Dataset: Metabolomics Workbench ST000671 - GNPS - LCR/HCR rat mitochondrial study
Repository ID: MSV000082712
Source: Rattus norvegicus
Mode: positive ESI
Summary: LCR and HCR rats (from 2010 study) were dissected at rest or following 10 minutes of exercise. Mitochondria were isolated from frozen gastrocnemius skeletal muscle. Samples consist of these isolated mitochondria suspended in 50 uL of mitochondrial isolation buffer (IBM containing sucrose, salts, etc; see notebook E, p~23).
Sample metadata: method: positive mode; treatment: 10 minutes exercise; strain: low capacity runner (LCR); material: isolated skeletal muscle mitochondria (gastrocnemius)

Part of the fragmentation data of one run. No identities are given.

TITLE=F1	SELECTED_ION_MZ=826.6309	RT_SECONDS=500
peak_mz;Height
826.6213;100
809.6087;18
197.0802;16
809.6461;7
651.5616;6
263.1272;6
215.1824;4
211.0922;4
777.5748;3
766.5859;3
479.3160;3
809.5702;2
149.1252;1
436.3515;1

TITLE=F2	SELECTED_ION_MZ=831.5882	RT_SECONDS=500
peak_mz;Height
831.5791;100
650.6453;18
534.4207;17
651.6384;16
669.6652;16
669.6390;10
668.6520;9
532.4103;7
814.6442;6
184.0735;4
647.4718;3
531.3942;2

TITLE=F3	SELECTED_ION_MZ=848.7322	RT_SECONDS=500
peak_mz;Height
848.7265;100
761.5896;5
100.1123;5
760.5992;4
88.1136;3
831.4928;3
549.4128;2
831.5253;2
790.6309;2
184.0753;1
359.0768;1
547.4101;1
831.6393;1
778.6024;1
723.3633;1
651.5714;1
605.5563;1
575.4396;1
838.6692;1
449.4250;1
792.5966;1
761.6447;1
79.0532;1
387.2888;1
792.5469;1
790.6011;1
789.4625;1
83.0884;1
651.6553;1

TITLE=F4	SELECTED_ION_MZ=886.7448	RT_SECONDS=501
peak_mz;Height
886.7368;100
804.5341;7
635.5178;5
59.0653;4
100.1131;3
627.5323;3
869.5156;2
88.1147;1
355.2451;1
785.5750;1
184.0696;1

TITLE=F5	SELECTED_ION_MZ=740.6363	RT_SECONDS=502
peak_mz;Height
740.6421;100
467.3721;65
551.5020;27
599.5231;1

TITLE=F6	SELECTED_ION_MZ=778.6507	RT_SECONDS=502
peak_mz;Height
778.6530;100
479.3724;39
603.5273;21
387.2914;21
637.5391;12
718.4984;9
392.2978;8
221.0494;4
761.6400;4
481.3949;4
479.2922;3
461.2953;3
743.6104;2
477.3706;2
387.2641;2
386.2802;2
743.6427;2
603.5490;2
579.5344;2
477.3514;1
88.1107;1
385.2745;1
299.2655;1
102.1265;1
100.1083;1
197.1191;1
137.1311;1

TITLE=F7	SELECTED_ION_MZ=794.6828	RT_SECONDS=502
peak_mz;Height
794.6756;100
653.5338;34
503.4098;33
577.5184;30
759.6392;20
651.5411;9
494.3917;9
184.0705;8
495.3995;8
477.4107;6
759.6794;6
495.3754;5
477.3999;5
132.1390;4
777.5937;4
653.5683;3
652.5421;3
503.3781;2
493.3826;2
165.1237;2
121.1018;1
479.4143;1

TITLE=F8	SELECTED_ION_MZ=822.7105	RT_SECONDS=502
peak_mz;Height
822.7103;100
184.0732;5
100.1135;3
763.6616;3
579.5446;2
549.4042;2
507.4132;2
763.6450;1
721.5473;1

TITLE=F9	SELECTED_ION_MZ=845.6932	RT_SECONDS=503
peak_mz;Height
758.5735;100
758.5558;50
785.5465;25
785.4713;22
184.0731;20
828.6828;20
59.0679;8
828.6507;8
815.5419;8
787.6505;7
407.1950;7
243.0744;7
219.1808;7
351.1252;5
787.5941;4
121.0653;4
201.0306;4
351.1371;3
59.0611;3
757.4410;2
722.4594;2

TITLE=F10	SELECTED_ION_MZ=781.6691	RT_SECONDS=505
peak_mz;Height
781.6583;100
721.5123;92
722.4793;45
184.0721;45
721.5615;39
721.5386;30
321.2069;26
661.4990;24
764.5197;23
763.5970;19
576.4979;16
385.2719;15
661.5264;15
282.2765;15
598.4790;14
746.6078;12
764.6172;11
146.9774;8
745.4840;8
598.4909;8
722.5186;8
722.5640;8
385.2983;8
598.5286;7
404.3238;6
779.0628;5
764.6485;5
183.0655;5
721.5875;5
598.4678;5
743.4344;4
508.4035;4

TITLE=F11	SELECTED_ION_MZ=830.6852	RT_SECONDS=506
peak_mz;Height
830.6899;100
531.4042;20
533.4188;17
184.0726;15
601.5143;14
771.4960;8
647.5209;7
770.5799;5
770.5107;5
603.5242;4
647.4854;4
813.6602;3
185.0731;2
768.5699;2
197.0826;1
689.6500;1
576.4995;1
813.6288;1
813.6450;1
507.3960;1

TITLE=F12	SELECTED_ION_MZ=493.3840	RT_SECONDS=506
peak_mz;Height
493.3826;100
102.1334;34

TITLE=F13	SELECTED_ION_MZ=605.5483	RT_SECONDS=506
peak_mz;Height
605.5488;100
279.1240;8
335.1853;8
493.1914;7
265.2686;7
297.1352;4
264.2667;4
223.0510;4
335.1710;4
267.2569;2
265.2843;2
271.2049;1
59.0636;1

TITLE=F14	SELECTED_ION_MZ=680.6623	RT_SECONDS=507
peak_mz;Height
663.4502;100
607.3946;34
495.2709;28
551.3234;27
680.6586;18
439.1824;9
603.5352;7
381.3041;3
575.5084;2

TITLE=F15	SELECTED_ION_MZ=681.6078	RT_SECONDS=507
peak_mz;Height
664.4561;100
681.6044;33
552.3300;21
608.3916;18
608.4066;11
496.2697;11
59.0627;7
551.3396;6

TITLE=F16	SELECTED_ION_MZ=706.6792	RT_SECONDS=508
peak_mz;Height
706.6806;100
59.0644;4
184.0733;3
264.2673;3
671.6310;2

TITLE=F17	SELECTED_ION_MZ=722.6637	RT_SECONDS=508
peak_mz;Height
607.5651;100
705.4974;49
605.5978;46
662.4995;21
605.6130;20
581.5443;20
623.6164;16
100.1133;15
277.2202;13
377.2383;13
579.5379;8
321.2033;6
264.2634;5
102.1320;5
705.4475;4
637.5255;4
74.1000;3

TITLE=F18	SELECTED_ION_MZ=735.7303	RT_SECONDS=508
peak_mz;Height
735.7334;100
630.6165;29
88.1128;27
648.6227;12
184.0753;6
618.6144;5
630.6473;5
264.2703;3
636.5381;3
612.6036;2
262.2527;2
252.2637;2
102.1256;1

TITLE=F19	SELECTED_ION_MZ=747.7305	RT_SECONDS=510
peak_mz;Height
630.6202;100
648.6278;45
264.2635;12
184.0728;11
612.5933;10
262.2612;10
403.2557;6
649.5302;5
612.6204;5
347.2206;4
349.2342;3
687.5405;2
606.5557;2

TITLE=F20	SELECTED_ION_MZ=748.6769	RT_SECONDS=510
peak_mz;Height
385.2723;100
631.6235;96
748.6809;50
607.5085;31
630.6254;28
100.1135;24
184.0719;24
262.2520;22
649.6202;18
730.5047;17
649.6465;16
364.2547;11
364.2705;11
263.2583;8
83.0880;3

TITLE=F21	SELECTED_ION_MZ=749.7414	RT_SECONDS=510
peak_mz;Height
100.1153;100
631.6182;96
632.6258;84
102.1321;82
386.2843;75
650.6229;49
632.6040;48
630.6112;48
608.5701;47
184.0772;26
102.1264;19
385.2731;19

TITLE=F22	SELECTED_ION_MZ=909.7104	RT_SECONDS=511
peak_mz;Height
909.7123;100
814.3639;16
851.6997;3
810.5860;2
184.0772;2
629.4793;1

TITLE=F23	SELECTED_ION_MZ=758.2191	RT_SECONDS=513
peak_mz;Height
758.2207;100
281.0518;16
503.1073;12
429.0856;8
341.0167;8
415.0370;5
355.0689;5
221.0831;4
207.0315;2
326.9655;2
147.0644;2
741.1963;1
184.0733;1
295.1029;1
445.1269;1
267.0029;1
563.0636;1
73.0476;1

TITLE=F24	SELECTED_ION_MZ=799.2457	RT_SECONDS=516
peak_mz;Height
799.2362;100
391.2805;33
59.0623;10
755.5054;8
392.2804;6
699.6743;6
781.6110;4
279.1713;4
149.0201;3
199.1200;3
392.2889;3
167.0313;3
159.1123;3
133.0809;2
184.0700;2
177.1151;1
133.0878;1

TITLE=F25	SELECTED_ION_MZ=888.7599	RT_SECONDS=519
peak_mz;Height
888.7611;100
88.1120;4
184.0671;2
100.1144;2
608.4360;1
870.6599;1
787.5892;1
197.0818;1
703.6473;1
600.5070;1

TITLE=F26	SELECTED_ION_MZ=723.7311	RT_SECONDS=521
peak_mz;Height
723.7334;100
618.6170;22
88.1132;17
608.5701;9
636.6311;9
663.4536;7
264.2678;5
706.5019;4
706.4366;2
663.5095;2
600.6048;2
495.2715;1
706.4838;1
551.3411;1
607.3911;1
252.2627;1
625.5104;1
580.5303;1
177.1049;1
282.2716;1
706.5540;1
102.1306;1
551.3099;1
580.3807;1
452.2209;1
278.2067;1
706.5369;1
250.2476;1

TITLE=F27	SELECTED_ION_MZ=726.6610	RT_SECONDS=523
peak_mz;Height
726.6512;100
88.1137;33

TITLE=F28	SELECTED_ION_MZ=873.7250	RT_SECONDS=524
peak_mz;Height
873.7258;100
786.6129;8
786.5869;7
184.0708;6
688.6344;4
834.5779;3
59.0629;2
186.0750;1

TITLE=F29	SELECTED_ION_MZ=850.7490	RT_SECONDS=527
peak_mz;Height
599.5010;100
850.7499;41
833.4746;22
725.3471;5
184.0723;3
100.1117;3
651.5226;2
833.5106;2

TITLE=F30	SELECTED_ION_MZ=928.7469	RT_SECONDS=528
peak_mz;Height
928.7580;100
631.4883;53
629.4697;40
911.7262;29
601.5308;28
783.6283;22
477.3963;21
467.3659;20
601.5136;17
293.2122;13
911.5986;12
621.5063;12
467.3757;9
483.3683;9
601.4889;8
893.7472;8
809.6011;8
712.5367;7
277.2149;7
523.3725;6
847.5673;6
177.1205;5
666.5320;5
467.4004;4
893.6544;4
353.2224;4
175.1025;4
309.1919;4
629.4952;3
177.1076;3
393.2603;3
354.2776;3
59.0590;2

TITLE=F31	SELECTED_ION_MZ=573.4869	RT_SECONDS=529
peak_mz;Height
573.4843;100
59.0624;3

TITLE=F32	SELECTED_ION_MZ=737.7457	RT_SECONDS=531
peak_mz;Height
737.7440;100
632.6318;25
88.1130;22
650.6390;10
264.2697;6
579.5297;4
702.5786;3
180.0032;2
614.6218;2
579.5525;2
178.9948;1
720.5782;1
702.5294;1
580.5281;1
432.2751;1
194.9922;1
702.5629;1
614.6100;1

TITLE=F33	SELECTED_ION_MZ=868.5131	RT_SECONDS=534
peak_mz;Height
599.4982;100
851.4792;51
868.5026;18
851.4413;17
810.6078;10
184.0750;6

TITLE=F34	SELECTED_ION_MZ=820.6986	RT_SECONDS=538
peak_mz;Height
820.6980;100
762.6023;26
491.3713;24
631.5665;21
184.0725;19
523.4387;18
605.5554;11
519.4022;11
521.4232;10
430.2392;7
803.6719;6
635.3818;5
785.6741;5
691.4520;4
761.4585;4
385.2747;3
803.6217;3
803.5779;3
429.2361;2
743.5878;2
547.4403;2
185.0780;2
802.5328;2
802.6156;2
493.3856;2
760.5225;2
473.3316;2
679.5438;2
637.4273;2
577.5008;2
579.5447;1
762.5146;1
761.5952;1
177.1124;1
579.5190;1

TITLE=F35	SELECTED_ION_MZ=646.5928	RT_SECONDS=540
peak_mz;Height
264.2684;100
628.6356;33
252.2704;15
282.2824;15
629.5563;13
382.3999;6
347.1838;5
629.5908;4
147.1168;4
88.1121;4
441.2938;3
191.1815;3
616.6396;3
217.1857;3
135.1151;3
137.1303;3
177.1625;3

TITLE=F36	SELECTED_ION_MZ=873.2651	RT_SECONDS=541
peak_mz;Height
873.2564;100
184.0734;20
573.4424;7
185.0760;4
855.7191;4
786.5961;4
59.0609;4
601.5231;3
575.4660;3
191.1781;2
855.6778;1
599.5214;1

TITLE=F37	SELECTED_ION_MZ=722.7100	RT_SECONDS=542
peak_mz;Height
722.7122;100
607.5717;67
705.5064;46
687.6138;46
704.6936;25
581.5333;19
59.0628;14
705.4390;11
581.5554;10
705.6022;7
687.6580;7
277.2113;4
100.1105;4
579.5354;3
177.1074;2

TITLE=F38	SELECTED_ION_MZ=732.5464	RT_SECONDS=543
peak_mz;Height
732.5500;100
184.0702;14
547.3290;8
715.6027;5
88.1134;2
177.1065;1
133.0892;1
193.0118;1
100.1119;1
221.1277;1

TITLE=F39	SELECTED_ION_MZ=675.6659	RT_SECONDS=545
peak_mz;Height
640.6281;100
360.3510;23
675.6676;14

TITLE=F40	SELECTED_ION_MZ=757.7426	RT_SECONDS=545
peak_mz;Height
757.7395;100
100.1130;19
697.5812;5
337.2430;3
184.0725;3
338.2394;3
83.0870;2
601.4933;1
398.3084;1
